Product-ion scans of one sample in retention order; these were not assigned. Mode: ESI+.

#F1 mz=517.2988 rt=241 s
70.0323:100
71.0354:11
109.0735:4
112.0592:65
114.0741:8
152.0114:6
178.0648:12
206.0628:32
248.0866:21
265.1148:15
271.0107:4
455.2981:5
473.3066:69
474.3086:22

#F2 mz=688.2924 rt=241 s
185.0773:16
186.0820:3
277.0140:13
295.0254:6
336.0911:28
337.0376:13
337.0948:5
338.0398:3
584.2784:6
644.3004:100
645.3046:42
646.3026:13
647.3007:3
688.2918:8

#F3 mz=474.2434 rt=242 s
93.0413:5
95.0568:3
105.0411:4
107.0579:7
135.0916:9
175.0178:7
177.0328:8
193.0297:6
202.0312:5
220.0426:100
221.0453:15
266.0510:94
267.0555:13
268.0649:8

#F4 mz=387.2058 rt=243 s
107.0567:4
119.0567:2
135.0893:2
145.0772:3
169.0254:2
175.0156:2
179.0104:25
231.1552:11
339.1468:5
341.1996:8
342.2000:2
343.2088:3
357.1550:3
387.2053:100

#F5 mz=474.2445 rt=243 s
93.0403:12
107.0578:7
135.0924:17
175.0195:9
220.0421:100
221.0450:20
266.0510:99
267.0548:16
268.0687:14
387.1386:7
415.1372:32
416.1357:7
433.1463:17
434.1562:7

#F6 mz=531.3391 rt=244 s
184.0540:6
220.0784:39
221.0816:8
222.0588:9
246.0712:6
264.0830:100
265.0869:16
266.0510:10
415.1347:12
433.1446:10
470.2568:11
487.3474:39
488.3495:14
512.2700:12

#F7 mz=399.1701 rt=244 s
105.0416:3
124.9977:2
133.0764:3
152.9952:3
153.0307:1
174.9788:51
175.9817:5
176.9857:2
192.9647:1
192.9916:3
228.9843:2
247.1507:100
248.1541:13
399.1684:16

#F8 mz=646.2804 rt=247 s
95.0311:19
154.1103:100
170.1068:31
198.1040:84
199.1065:14
201.0735:70
202.0771:12
245.0672:73
246.0687:17
317.1953:12
335.2088:52
336.2136:13
602.2869:27
646.2797:27

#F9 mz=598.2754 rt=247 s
95.0308:3
109.0355:8
110.0434:21
166.0277:5
218.0745:3
228.0593:4
244.0554:2
246.0712:100
247.0742:15
434.2373:10
435.2401:3
494.2606:11
495.2639:4
554.2836:8

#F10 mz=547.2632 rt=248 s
130.0244:25
133.0764:15
145.0783:7
154.0257:7
174.0338:7
176.0483:21
218.0273:27
220.0418:67
221.0444:11
237.0727:10
264.0355:80
266.0504:8
281.0621:100
282.0652:17

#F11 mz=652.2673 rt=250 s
184.0697:76
271.0002:28
298.9974:44
314.9922:61
521.1380:27
521.2049:55
549.1992:100
550.2046:40
565.1950:60
586.2927:93
587.2990:33
608.2094:44
608.2759:90
609.2796:36

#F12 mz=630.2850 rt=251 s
185.0777:32
186.0818:5
249.0167:7
277.0137:30
278.0172:5
295.0254:11
336.0906:53
337.0380:17
337.0934:9
467.1961:4
526.2696:7
586.2933:100
587.2960:40
588.2956:10

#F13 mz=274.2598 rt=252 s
70.0323:3
85.0703:1
88.0454:10
93.0407:1
102.0625:4
106.0579:10
107.0595:1
212.2181:2
230.2311:3
231.2347:1
256.2480:20
257.2517:3
274.2595:100

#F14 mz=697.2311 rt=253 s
135.0910:12
160.9993:14
189.1422:25
283.0084:100
284.0126:16
285.0234:17
369.1866:8
401.0583:8
429.0536:14
445.0488:9
509.0682:12
622.0264:8
656.3351:9
661.2053:9

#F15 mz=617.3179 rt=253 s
70.0326:50
112.0594:59
113.0621:5
206.0626:18
248.0865:27
249.0898:5
265.1151:10
513.3046:15
514.3063:6
540.0031:8
573.3261:100
574.3293:36
575.3333:7
617.3170:5

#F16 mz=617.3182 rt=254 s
70.0326:85
112.0594:68
178.0642:7
206.0620:28
248.0872:37
265.1145:15
455.9817:7
477.9853:11
513.3035:18
540.0032:34
558.0142:11
573.3262:100
574.3284:42
575.3353:8

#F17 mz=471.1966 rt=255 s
130.0249:34
135.0917:51
164.0122:81
176.0492:32
189.1433:63
218.0260:32
219.0113:37
220.0422:85
244.9907:36
247.0079:61
264.0349:99
264.0816:32
267.0463:33
281.0621:100

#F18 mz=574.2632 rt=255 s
105.0420:6
133.0761:12
139.0140:4
177.0340:5
187.1278:5
193.0301:4
220.0426:62
221.0464:9
248.0390:5
266.0515:100
267.0547:16
268.0658:8
454.2172:6
514.2396:9

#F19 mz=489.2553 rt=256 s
86.0307:14
107.0584:12
130.0237:28
135.0913:15
174.0335:17
176.0121:15
176.0497:42
218.0273:42
220.0421:100
236.0376:14
246.0244:16
264.0350:91
265.0381:16
281.0627:75

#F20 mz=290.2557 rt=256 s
88.0455:13
91.0254:8
93.0411:7
105.0171:3
107.0589:3
119.0599:2
121.0722:3
133.0759:3
165.0667:3
167.0086:3
242.2310:100
243.2351:12
272.2469:6
290.2554:45

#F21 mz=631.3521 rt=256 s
185.0779:8
192.0815:5
220.0792:54
221.0830:7
277.0122:5
336.0916:11
468.2674:5
528.2884:5
586.2927:36
587.2995:10
587.3681:100
588.2977:6
588.3708:41
589.3770:6

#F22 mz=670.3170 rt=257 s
145.0356:3
185.0778:13
186.0815:2
277.0139:9
295.0256:11
336.0909:25
337.0945:5
567.2502:5
598.3333:2
626.3259:100
627.3292:43
628.3295:12
629.3309:2
670.3170:8

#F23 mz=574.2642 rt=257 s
133.0761:12
145.0770:6
187.1285:5
220.0424:64
221.0483:6
222.0582:5
266.0509:100
267.0551:17
268.0630:11
454.2153:7
472.2264:5
514.2410:10
516.2426:5
574.2634:5

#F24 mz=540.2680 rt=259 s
95.0309:4
109.0357:12
110.0435:27
152.0106:2
166.0274:6
200.0626:3
218.0743:5
228.0598:5
229.0438:4
246.0712:100
247.0740:16
436.2532:11
437.2559:4
496.2762:5

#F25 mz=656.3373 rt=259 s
185.0776:18
186.0820:3
249.0181:2
277.0137:12
295.0255:9
336.0904:35
337.0940:7
594.3354:8
595.3388:4
612.3463:100
613.3495:46
614.3483:11
615.3489:2
656.3378:7

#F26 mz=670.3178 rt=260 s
145.0346:5
185.0774:42
186.0854:57
277.0147:11
295.0244:11
336.0915:23
337.0949:8
567.2493:6
624.3458:42
625.3513:16
626.3266:100
627.3285:42
628.3329:12
670.3083:7

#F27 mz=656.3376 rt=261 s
185.0778:21
186.0837:5
210.0696:3
249.0172:3
277.0137:10
295.0252:8
336.0909:38
337.0935:7
594.3340:10
595.3321:3
612.3463:100
613.3502:42
614.3498:13
656.3379:5

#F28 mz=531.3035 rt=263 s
84.0505:12
128.0445:5
133.0755:6
154.0260:6
184.0533:6
205.0299:5
220.0802:15
222.0580:100
223.0611:11
277.0131:5
336.0905:5
470.2500:10
528.2874:12
529.2917:6

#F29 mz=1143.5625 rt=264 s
336.0901:4
469.2117:2
528.2863:97
529.2889:31
530.2877:9
531.2891:2
572.2773:100
573.2802:34
574.2800:11
575.2791:2
1143.5618:2

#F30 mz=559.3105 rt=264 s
70.0325:68
112.0594:59
113.0616:5
114.0745:4
152.0114:4
178.0653:7
206.0621:23
248.0864:29
265.1144:19
455.2956:18
456.2980:7
515.3186:100
516.3215:29
517.3250:6

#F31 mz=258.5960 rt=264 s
95.0310:11
119.0584:27
125.9984:41
127.0065:100
128.0100:14
134.0819:12
135.0904:15
152.9931:11
179.0119:15
185.0387:12
185.0779:73
186.0850:49
230.0772:12
249.0145:13

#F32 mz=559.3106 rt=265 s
70.0324:97
71.0355:8
112.0592:90
135.0902:6
154.0252:6
178.0643:9
206.0621:37
248.0865:30
265.1139:16
336.0927:7
455.2956:22
515.3179:100
516.3241:33
528.2857:8

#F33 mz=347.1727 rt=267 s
93.0404:7
107.0564:8
109.0751:7
145.0740:6
147.0907:7
163.0905:6
185.0786:7
195.0940:7
203.0871:7
285.1682:13
287.1483:40
288.1549:6
303.1786:11
347.1720:100

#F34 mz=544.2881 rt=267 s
133.0749:6
191.0514:5
218.0632:14
220.0792:4
236.0748:100
237.0781:14
331.1790:5
406.2309:4
424.2422:7
484.2649:19
485.2709:5
509.1732:10
510.1788:8
544.2866:18

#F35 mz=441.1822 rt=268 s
133.0765:1
155.0097:1
174.9786:36
175.9818:3
192.9887:1
210.0228:2
229.1382:1
254.0504:2
289.1638:100
290.1678:17
291.1692:2
381.1570:1
397.1212:1
441.1818:13

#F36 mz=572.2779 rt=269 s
164.0121:27
185.0774:30
206.0255:13
220.0790:20
223.0529:19
267.0465:36
277.0140:37
336.0906:54
337.0942:11
469.2101:12
528.2854:100
529.2892:38
529.3601:17
530.2881:8

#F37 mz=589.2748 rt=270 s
86.0298:9
130.0244:25
133.0756:9
174.0336:8
176.0492:18
218.0270:19
220.0425:61
221.0460:8
237.0706:8
246.0236:11
264.0354:74
265.0386:12
281.0627:100
282.0658:13

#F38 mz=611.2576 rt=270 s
110.0436:6
176.0606:5
178.0753:18
222.0702:16
259.0540:100
260.0572:19
303.0461:5
331.1782:13
332.1792:6
419.1126:12
467.2062:9
507.2461:10
567.2656:58
568.2685:15

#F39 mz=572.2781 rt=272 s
185.0776:28
186.0817:5
249.0170:9
262.9949:5
266.0502:6
277.0141:34
278.0176:8
333.0788:6
336.0897:55
337.0939:15
469.2104:14
528.2853:100
529.2899:35
530.2868:12

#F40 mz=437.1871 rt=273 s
109.0348:1
110.0435:3
119.0592:1
173.9982:1
185.0764:1
228.0580:1
232.0044:1
246.0712:13
247.0755:2
277.0136:1
289.1649:1
303.1077:3
435.2279:1
437.1867:100

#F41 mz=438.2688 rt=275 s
81.0127:3
95.0308:6
109.0353:12
110.0432:33
111.0459:3
152.0108:3
166.0271:8
200.0639:3
218.0751:5
228.0584:8
229.0425:4
246.0708:100
247.0751:19
438.2679:18

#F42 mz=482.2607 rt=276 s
95.0306:4
109.0358:11
110.0436:29
159.0690:10
166.0278:9
188.0503:12
200.0616:4
218.0737:6
228.0587:6
246.0710:100
247.0747:15
310.1696:5
438.2685:14
479.2194:4

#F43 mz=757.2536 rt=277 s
135.0907:13
161.0018:19
189.1433:27
283.0101:100
284.0140:18
285.0249:22
373.0994:14
391.1098:14
429.0539:17
445.0494:18
509.0684:13
551.1306:17
579.1273:22
597.1369:26

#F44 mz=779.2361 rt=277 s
283.0095:5
439.0347:9
485.0450:24
486.0533:4
511.0244:100
512.0264:36
513.0328:7
529.0347:66
530.0420:15
531.0424:5
735.2469:5
761.2238:13
762.2236:5
779.2333:46

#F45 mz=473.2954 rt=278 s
84.0500:58
126.0289:6
128.0447:43
154.0262:35
192.0820:9
220.0787:100
221.0821:12
222.0584:42
237.1067:9
264.0711:8
335.2469:19
412.2779:16
413.2802:6
456.2681:9

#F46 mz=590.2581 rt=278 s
133.0756:8
174.0331:6
176.0126:3
187.1282:3
218.0266:14
220.0425:25
221.0462:3
236.0389:8
264.0353:27
265.0382:4
266.0493:3
282.0468:100
283.0504:15
339.1716:5

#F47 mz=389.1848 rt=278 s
105.0412:2
107.0573:3
119.0588:3
121.0751:5
133.0759:6
145.0762:2
149.0341:2
187.1275:3
269.1365:2
329.1605:54
330.1637:9
331.1717:3
345.1910:4
389.1848:100

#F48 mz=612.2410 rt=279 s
260.0374:100
261.0408:12
304.0290:4
331.1756:16
332.1789:4
448.2078:3
467.1992:2
508.2267:11
509.2309:5
550.2358:2
568.2495:44
569.2540:17
569.4039:2
570.2562:4

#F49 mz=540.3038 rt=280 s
86.0657:5
104.0785:27
124.9734:5
146.9577:3
184.0524:100
185.0561:5
207.9787:5
220.0426:10
237.0700:7
258.0946:2
266.0509:10
481.2276:11
482.2321:3
524.3109:5

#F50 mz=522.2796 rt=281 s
81.0386:5
83.0546:3
95.0567:6
97.0727:3
104.0782:4
109.0730:4
173.0009:4
184.0526:16
185.0558:5
263.2223:4
337.2626:100
338.2660:25
339.2710:3
350.2591:5

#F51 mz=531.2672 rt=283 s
86.0295:9
130.0243:27
174.0336:13
176.0492:26
218.0266:29
220.0424:80
221.0456:11
236.0388:10
237.0700:10
246.0234:14
264.0352:93
265.0389:14
281.0627:100
282.0659:15

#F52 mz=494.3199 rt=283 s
86.0660:5
104.0786:24
105.0419:1
105.0821:1
124.9735:7
166.0398:2
184.0527:100
185.0560:6
258.0943:2
311.2447:4
312.2499:1
476.3080:4
477.3113:2
494.3197:11

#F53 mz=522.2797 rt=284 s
81.0388:4
88.0090:8
95.0559:5
98.9553:9
106.0216:5
109.0731:4
154.9870:14
172.9994:15
245.2101:5
263.2220:11
337.2631:100
338.2665:26
339.2691:3
350.2592:13

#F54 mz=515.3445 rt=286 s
86.0661:2
124.9739:4
184.0528:100
192.0824:3
220.0790:19
221.0831:3
412.2780:3
471.3534:15
472.3563:6

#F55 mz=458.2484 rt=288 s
81.0385:6
175.0174:6
193.0301:6
202.0318:4
220.0427:89
221.0461:14
248.0392:5
266.0512:100
267.0544:15
268.0659:9
322.1180:4
385.1892:4
417.2174:12
458.2481:6

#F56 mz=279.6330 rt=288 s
86.0662:21
95.0565:12
104.0795:20
107.0577:13
112.9629:19
124.9733:53
135.0916:21
149.1081:12
162.9235:17
166.0415:14
180.9362:19
181.0062:22
184.0527:100
240.0833:52

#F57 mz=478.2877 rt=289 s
81.0387:3
95.0560:5
98.9551:3
109.0732:3
121.0749:2
154.9872:4
172.9991:3
216.0448:2
263.2220:5
306.2666:17
307.2706:4
337.2628:100
338.2664:24
339.2692:3

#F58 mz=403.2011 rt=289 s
93.0409:2
95.0573:2
105.0411:3
119.0590:3
133.0743:3
135.0924:2
145.0785:3
149.0347:2
159.0945:3
283.1536:2
342.1912:3
343.1772:40
344.1793:11
403.2010:100

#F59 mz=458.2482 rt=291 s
81.0387:5
175.0163:7
177.0334:4
193.0296:7
202.0307:4
220.0426:98
221.0456:13
222.0553:3
248.0398:5
266.0507:100
267.0551:16
268.0645:8
322.1168:4
458.2471:6

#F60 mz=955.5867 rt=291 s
104.0786:20
184.0527:31
185.0548:3
337.2654:6
478.2895:3
483.2401:5
484.2487:2
502.3250:7
503.3271:3
520.3356:100
521.3400:36
522.3418:9
542.3198:16
543.3223:6

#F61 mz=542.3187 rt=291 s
86.0658:5
104.0787:36
105.0820:2
146.9580:18
184.0527:4
337.2629:13
338.2667:3
439.2166:3
473.1943:2
483.2436:100
484.2472:27
485.2492:4
502.3256:3
542.3192:16

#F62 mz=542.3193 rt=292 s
86.0660:5
104.0788:43
105.0821:2
146.9578:23
184.0527:7
281.0628:3
337.2635:15
338.2664:3
439.2154:3
483.2441:100
484.2476:29
485.2503:4
502.3265:3
542.3195:15

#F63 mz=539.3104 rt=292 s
86.0659:4
104.0787:41
146.9577:12
184.0532:3
264.0342:3
267.0461:3
281.0625:8
337.2630:9
439.2169:2
473.1913:3
483.2441:100
484.2482:17
502.3264:4
539.3099:4

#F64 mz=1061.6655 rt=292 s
104.0789:28
184.0532:20
281.0631:8
282.0456:6
283.0099:7
337.2688:5
483.2424:22
520.3379:100
521.3416:33
522.3439:10
531.2675:9
539.3165:6
542.3184:45
543.3262:15

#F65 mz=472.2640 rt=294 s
81.0389:6
188.0513:4
189.0347:5
216.0469:10
218.0628:5
234.0594:36
235.0614:5
262.0557:27
264.0708:6
280.0677:100
281.0717:17
318.1214:5
454.2538:7
472.2632:25

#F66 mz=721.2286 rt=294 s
283.0111:4
439.0363:10
467.0342:3
485.0448:18
486.0470:5
511.0238:100
512.0268:29
513.0312:6
529.0353:79
530.0372:24
531.0408:5
703.2166:6
704.2205:5
721.2275:26

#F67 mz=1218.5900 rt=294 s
104.0785:8
184.0530:21
185.0556:1
339.2800:7
340.2839:2
443.2381:2
502.3254:5
503.3311:1
520.3367:100
521.3403:29
522.3410:6
525.2430:4
526.2455:1

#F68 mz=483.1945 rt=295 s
133.0759:1
155.0101:1
174.9785:16
175.9827:2
271.1522:4
331.1765:100
332.1800:21
333.1817:3
423.1700:2
483.1942:18

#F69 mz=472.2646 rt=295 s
81.0389:8
95.0563:7
189.0344:7
216.0481:11
217.0310:6
234.0589:41
235.0612:6
262.0562:32
264.0718:6
278.0896:6
280.0674:100
281.0710:17
454.2531:6
472.2638:28

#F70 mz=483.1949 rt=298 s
133.0752:1
152.0102:4
161.9919:1
173.9944:100
174.9799:5
174.9965:8
192.0057:1
271.1505:3
331.1765:80
332.1798:16
333.1839:2
422.1863:4
423.1872:1

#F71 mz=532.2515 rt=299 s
100.0467:12
133.0757:5
142.0614:50
144.0414:6
152.0110:5
164.0110:5
178.0286:12
186.0559:23
220.0429:5
220.0790:28
224.0377:39
266.0872:100
267.0905:15
339.1072:6

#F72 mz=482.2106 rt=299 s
124.9121:4
152.0118:4
173.9946:82
174.9785:15
230.0623:3
246.0714:4
271.1526:4
274.0540:6
331.1767:100
332.1798:19
339.2792:23
340.2822:5
479.2114:5
482.2091:14

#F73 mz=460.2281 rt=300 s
95.0566:7
120.9395:8
124.0133:9
133.0757:15
152.0107:44
178.0647:7
206.0623:51
207.0658:7
220.0421:43
252.0709:100
253.0741:14
266.0505:45
337.2624:31
338.2651:13

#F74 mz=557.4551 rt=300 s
105.0414:4
135.0913:5
147.0927:4
174.0332:5
176.0143:4
218.0275:14
220.0414:23
221.0451:4
236.0376:8
244.0796:7
264.0351:25
265.0398:3
282.0469:100
283.0502:8

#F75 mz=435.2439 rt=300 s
81.0389:10
95.0565:15
98.9550:19
109.0736:10
123.0902:6
133.0765:6
147.0930:6
154.9874:13
161.1107:5
172.9998:6
245.2105:6
263.2214:11
337.2625:100
338.2662:26

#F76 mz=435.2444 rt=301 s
81.0387:13
95.0560:22
98.9551:27
107.0577:7
109.0732:14
123.0903:10
133.0762:10
147.0924:9
154.9866:23
161.1085:8
172.9992:10
263.2219:17
337.2638:100
338.2656:29

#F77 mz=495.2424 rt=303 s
154.9872:4
188.9950:2
190.0295:7
192.0455:9
231.0557:2
236.0384:10
246.0459:4
259.0536:100
260.0574:15
263.2218:3
303.0462:3
337.2633:6
451.2505:22
452.2544:7

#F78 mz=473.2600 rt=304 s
86.0298:13
130.0242:33
174.0337:25
176.0134:17
176.0494:38
218.0268:44
220.0427:100
221.0459:13
236.0386:14
246.0240:18
264.0356:97
265.0386:15
281.0627:83
282.0664:13

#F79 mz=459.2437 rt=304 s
136.0140:6
164.0119:100
165.0145:10
176.0125:8
194.9834:7
206.0254:19
210.0210:69
220.0433:9
223.0535:24
250.0191:9
266.0512:10
267.0462:29
337.2620:9
457.2268:16

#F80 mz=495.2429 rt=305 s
95.0560:7
154.9879:13
236.0384:11
236.1320:7
237.0678:6
246.0200:16
259.0532:100
260.0570:16
263.2202:6
302.9969:27
337.2615:18
338.2632:7
451.2505:28
452.2571:7

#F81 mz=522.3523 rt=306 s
86.0661:4
104.0787:22
105.0819:1
124.9736:5
166.0405:1
184.0526:100
185.0559:6
258.0947:3
339.2785:4
504.3405:5
505.3448:2
522.3522:17

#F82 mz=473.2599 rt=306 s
130.0240:27
174.0328:21
176.0495:34
191.1590:31
216.0108:64
218.0266:48
220.0424:87
244.0079:100
246.0234:20
262.0195:38
264.0353:87
280.0311:65
280.0670:34
281.0627:88

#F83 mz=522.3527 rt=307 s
86.0662:4
104.0787:24
105.0820:1
124.9735:5
166.0404:2
184.0528:100
185.0559:7
258.0944:2
339.2797:3
504.3413:4
505.3428:1
520.3359:1
522.3521:14

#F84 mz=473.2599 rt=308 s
86.0294:7
130.0246:9
151.0152:10
176.0131:26
178.0286:100
179.0316:10
220.0424:8
222.0219:82
223.0253:10
237.0698:12
264.0349:9
266.0870:13
281.0630:34
282.0660:6

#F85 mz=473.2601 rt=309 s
86.0296:11
130.0245:11
151.0155:12
176.0128:30
178.0286:100
179.0323:11
220.0432:10
220.0788:28
222.0217:76
223.0250:10
237.0705:10
264.0358:11
266.0873:78
281.0630:31

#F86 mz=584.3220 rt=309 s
107.0575:6
135.0910:13
147.0925:6
177.0335:4
193.0298:4
195.0930:14
220.0429:51
221.0469:7
266.0509:100
267.0545:15
268.0665:12
322.1143:4
524.2993:8
525.2989:4

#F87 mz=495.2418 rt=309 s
188.0124:19
227.0132:23
231.0649:9
244.0762:38
259.0530:100
260.0551:14
288.0704:69
289.1639:24
306.0799:9
367.1790:10
433.1896:15
451.2505:16
452.2651:11
493.2159:37

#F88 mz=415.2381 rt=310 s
81.0391:2
86.0290:2
107.0564:2
135.0944:2
193.0299:2
205.0303:1
222.0580:13
223.0651:2
353.2343:6
355.2142:48
356.2170:13
371.2470:2
385.2762:3
415.2381:100

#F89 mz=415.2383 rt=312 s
105.0417:8
107.0581:5
135.0911:7
150.0319:8
153.0189:5
178.0289:48
179.0322:6
180.0444:9
196.0411:6
222.0595:22
224.0373:100
225.0405:9
355.2144:19
415.2381:36

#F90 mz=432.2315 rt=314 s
81.0387:4
88.0089:6
95.0559:3
164.0116:14
166.0281:10
176.0131:9
178.0282:9
194.0247:28
195.0287:4
210.0212:9
212.0369:4
222.0218:14
240.0334:100
241.0367:12

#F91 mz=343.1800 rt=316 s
93.0402:14
107.0574:28
109.0730:14
119.0583:15
121.0734:15
124.0132:34
133.0762:13
135.0924:25
147.0926:13
152.0104:100
152.9957:26
154.0252:13
155.0109:50
189.1429:17

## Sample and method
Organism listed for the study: Several mushrooms species
MS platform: impact HD
Study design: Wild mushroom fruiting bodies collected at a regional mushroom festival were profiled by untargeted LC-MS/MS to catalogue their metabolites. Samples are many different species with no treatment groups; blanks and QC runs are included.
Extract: methanol
Setting: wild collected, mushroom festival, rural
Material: mushroom fruiting body tissue
Data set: Mount Pisgah Mushrooms 2019 Samples
